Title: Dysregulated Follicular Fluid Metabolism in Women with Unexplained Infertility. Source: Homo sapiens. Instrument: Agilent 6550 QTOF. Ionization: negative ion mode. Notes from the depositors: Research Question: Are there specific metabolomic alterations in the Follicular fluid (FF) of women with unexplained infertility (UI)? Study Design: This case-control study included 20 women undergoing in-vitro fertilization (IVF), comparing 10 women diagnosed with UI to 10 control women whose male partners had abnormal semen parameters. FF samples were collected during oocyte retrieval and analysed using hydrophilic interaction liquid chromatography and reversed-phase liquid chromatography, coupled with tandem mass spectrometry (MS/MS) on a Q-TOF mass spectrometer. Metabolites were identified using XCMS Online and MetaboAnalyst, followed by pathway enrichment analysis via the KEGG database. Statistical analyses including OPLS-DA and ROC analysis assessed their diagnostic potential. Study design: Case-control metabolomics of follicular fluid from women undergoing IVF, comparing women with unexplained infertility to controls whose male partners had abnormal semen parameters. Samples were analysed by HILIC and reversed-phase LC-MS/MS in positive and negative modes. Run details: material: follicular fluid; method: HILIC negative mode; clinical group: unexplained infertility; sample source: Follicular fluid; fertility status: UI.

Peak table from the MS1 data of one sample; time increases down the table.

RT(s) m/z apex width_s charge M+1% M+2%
26 529.0068 7.9e2 21 - - -
26 230.9839 7.9e2 14 - - -
26 372.0379 7.6e2 16 - - -
26 171.8286 7.2e2 12 - - -
26 585.0064 7.1e2 12 - - -
26 628.5535 6.8e2 37 - - -
26 818.0201 6.2e2 9 - - -
27 373.0959 9.2e2 32 - - -
27 693.0151 8.2e2 23 - - -
27 940.0339 7.2e2 31 - - -
27 603.0006 7.2e2 16 - - -
27 574.9998 6.9e2 23 - - -
27 988.0360 6.8e2 18 - - -
32 801.0138 1.1e3 38 - - -
32 351.1321 9.9e2 41 - - -
32 630.9960 6.8e2 13 - - -
33 383.1775 1.0e3 24 - - -
33 735.0010 8.7e2 13 - - -
33 442.1946 7.4e2 19 - - -
33 794.0220 6.2e2 14 - - -
34 637.0068 1.0e3 47 - - -
34 921.0333 9.3e2 14 - - -
34 707.0166 9.1e2 43 - - -
34 663.0119 8.4e2 19 - - -
34 892.0301 6.9e2 23 - - -
34 958.0282 6.7e2 27 - - -
34 942.0312 6.5e2 22 - - -
34 360.0994 6.4e2 15 - - -
36 289.0643 9.0e2 6 - - -
36 577.0082 8.0e2 16 - - -
36 489.2700 7.7e2 23 - - -
36 125.8966 7.6e2 38 - - -
36 541.0002 6.4e2 20 - - -
36 982.0310 5.9e2 15 - - -
36 944.0297 5.9e2 13 - - -
37 361.0978 1.1e3 42 - - -
37 170.9902 9.7e2 33 - - -
37 431.1619 8.0e2 15 - - -
37 571.0089 6.9e2 10 - - -
38 171.0115 1.1e3 37 - - -
38 452.9959 8.7e2 23 - - -
38 443.1657 7.6e2 14 - - -
38 680.9980 7.5e2 13 - - -
38 998.0359 7.3e2 13 - - -
38 180.9877 7.3e2 13 - - -
38 455.1144 6.5e2 11 - - -
38 439.2770 6.4e2 20 - - -
39 277.0454 9.2e2 32 - - -
39 893.0325 8.9e2 13 - - -
39 168.8324 8.8e2 24 - - -
39 786.0202 7.7e2 17 - - -
39 591.0049 7.4e2 19 - - -
44 383.3473 9.6e2 37 - - -
44 289.0630 8.4e2 11 - - -
44 431.1690 8.4e2 17 - - -
44 508.0475 8.2e2 17 - - -
44 286.7672 7.8e2 18 - - -
44 549.0021 7.5e2 11 - - -
44 190.0115 7.3e2 21 - - -
44 992.0442 6.7e2 11 - - -
44 896.0245 6.7e2 21 - - -
44 580.9982 6.1e2 21 - - -
44 788.0197 6.0e2 20 - - -
44 732.0173 6.0e2 19 - - -
45 253.0152 8.9e2 43 - - -
45 327.0117 8.4e2 17 - - -
45 647.0149 8.1e2 13 - - -
45 280.9812 8.0e2 17 - - -
45 309.1127 7.9e2 17 - - -
45 514.9966 7.2e2 17 - - -
45 860.0285 6.2e2 11 - - -
45 482.9997 6.1e2 18 - - -
46 326.0244 1.3e3 22 - - -
46 783.0113 8.9e2 17 - - -
46 504.9994 8.6e2 15 - - -
46 370.9921 8.6e2 37 - - -
46 617.0033 7.6e2 17 - - -
46 466.3021 7.5e2 11 - - -
46 187.0940 6.9e2 40 - - -
46 838.0153 6.8e2 16 - - -
46 868.0297 6.1e2 15 - - -
47 242.9827 1.1e3 17 - - -
47 743.0065 1.0e3 23 - - -
47 999.0221 1.0e3 18 - - -
47 948.0354 7.9e2 18 - - -
47 542.1972 7.8e2 10 - - -
47 972.0331 7.7e2 27 - - -
47 442.0971 7.4e2 16 - - -
47 544.9961 7.2e2 19 - - -
47 609.0079 6.9e2 17 - - -
47 461.1602 6.8e2 20 - - -
47 898.0192 6.0e2 17 - - -
48 137.0233 1.2e3 17 - - -
48 212.9791 7.3e2 16 - - -
49 331.0896 1.5e3 42 - - -
49 290.0599 1.0e3 27 - - -
49 817.0218 9.5e2 42 - - -
49 723.0100 9.2e2 40 - - -
49 428.1209 8.6e2 17 - - -
49 330.0772 8.3e2 28 - - -
49 318.0573 7.9e2 10 - - -
49 372.0363 7.9e2 12 - - -
49 502.9915 6.8e2 20 - - -
49 484.9951 6.7e2 22 - - -
50 769.0177 1.0e3 13 - - -
50 401.1273 9.8e2 10 - - -
50 251.0337 9.5e2 8 - - -
50 973.0221 8.0e2 24 - - -
50 282.7730 7.2e2 17 - - -
50 950.0352 6.8e2 16 - - -
50 856.0254 6.6e2 17 - - -
50 884.0246 6.5e2 14 - - -
55 152.0322 1.3e3 54 - - -
55 295.1733 8.5e2 38 - - -
55 727.0113 7.7e2 30 - - -
55 502.2047 6.8e2 35 - - -
55 824.0157 6.6e2 12 - - -
58 919.0374 9.7e2 17 - - -
58 583.0039 7.3e2 28 - - -
60 457.0012 8.1e2 12 - - -
60 555.0071 7.1e2 14 - - -
63 643.0088 1.1e3 46 - - -
63 649.0146 9.8e2 12 - - -
63 819.0207 9.4e2 53 - - -
63 673.0087 9.2e2 35 - - -
63 543.0015 7.5e2 20 - - -
70 773.0160 1.0e3 50 - - -
73 947.0315 1.4e3 35 - - -
73 985.0334 1.4e3 71 - - -
73 983.0329 1.4e3 172 - - -
73 993.0376 1.4e3 31 - - -
73 879.0335 1.3e3 13 - - -
73 797.0267 1.3e3 35 - - -
73 897.0269 1.2e3 59 - - -
73 230.9840 1.2e3 19 - - -
73 747.0178 1.1e3 78 - - -
76 931.0262 1.7e3 198 - - -
76 997.0415 1.6e3 24 - - -
76 949.0356 1.5e3 23 - - -
76 829.0219 1.4e3 66 - - -
76 885.0321 1.4e3 47 - - -
76 787.0166 1.1e3 76 - - -
80 280.9816 1.6e3 31 - - -
80 831.0194 1.5e3 120 - - -
80 915.0294 1.3e3 19 - - -
80 809.0243 1.3e3 33 - - -
80 755.0202 1.0e3 35 - - -
80 667.0158 9.8e2 56 - - -
84 875.0224 1.6e3 190 - - -
84 269.2079 1.5e3 25 - - -
84 999.0355 1.5e3 55 - - -
84 783.0217 1.3e3 50 - - -
84 765.0242 1.3e3 54 - - -
84 759.0171 1.2e3 89 - - -
84 791.0208 1.2e3 78 - - -
84 761.0214 1.0e3 42 2 131 -
84 603.0070 9.2e2 49 - - -
89 921.5586 1.5e3 30 - - -
89 409.3054 1.3e3 26 - - -
89 311.2165 1.3e3 26 - - -
89 809.6006 1.3e3 26 - - -
93 825.5150 1.7e3 22 - - -
98 388.1260 1.6e3 26 - - -
98 317.0890 1.5e3 40 - - -
98 346.0868 1.3e3 21 - - -
102 310.1707 1.6e3 62 - - -
102 838.6212 1.4e3 22 - - -
102 126.9018 1.1e3 21 - - -
106 909.5893 1.5e3 21 - - -
106 698.9023 1.4e3 73 - - -
106 291.0966 1.3e3 26 - - -
106 648.9059 1.2e3 50 - - -
106 535.4648 1.2e3 16 - - -
110 859.6723 1.7e3 71 - - -
110 719.5250 1.5e3 69 - - -
110 906.5211 1.4e3 41 - - -
110 136.8888 1.1e3 40 - - -
110 955.0321 1.0e3 55 - - -
116 843.0156 1.7e3 65 - - -
116 775.0161 1.7e3 128 - - -
116 757.0142 1.7e3 91 - - -
116 743.0125 1.6e3 96 - - -
116 715.0159 1.6e3 121 - - -
116 749.0157 1.6e3 109 - - -
116 819.0160 1.6e3 45 - - -
116 689.0127 1.6e3 87 - - -
116 669.0106 1.5e3 69 - - -
116 737.0157 1.5e3 50 - - -
116 751.0148 1.5e3 48 - - -
116 671.0101 1.5e3 21 - - -
116 657.0100 1.4e3 26 - - -
116 763.0207 1.4e3 66 - - -
116 695.0071 1.4e3 55 - - -
116 735.0134 1.3e3 61 - - -
116 685.0150 1.3e3 46 - - -
119 697.0165 1.5e3 45 - - -
119 741.0196 1.3e3 82 - - -
119 743.0180 1.3e3 79 - - -
119 701.0149 1.3e3 73 - - -
119 607.0057 1.1e3 55 - - -
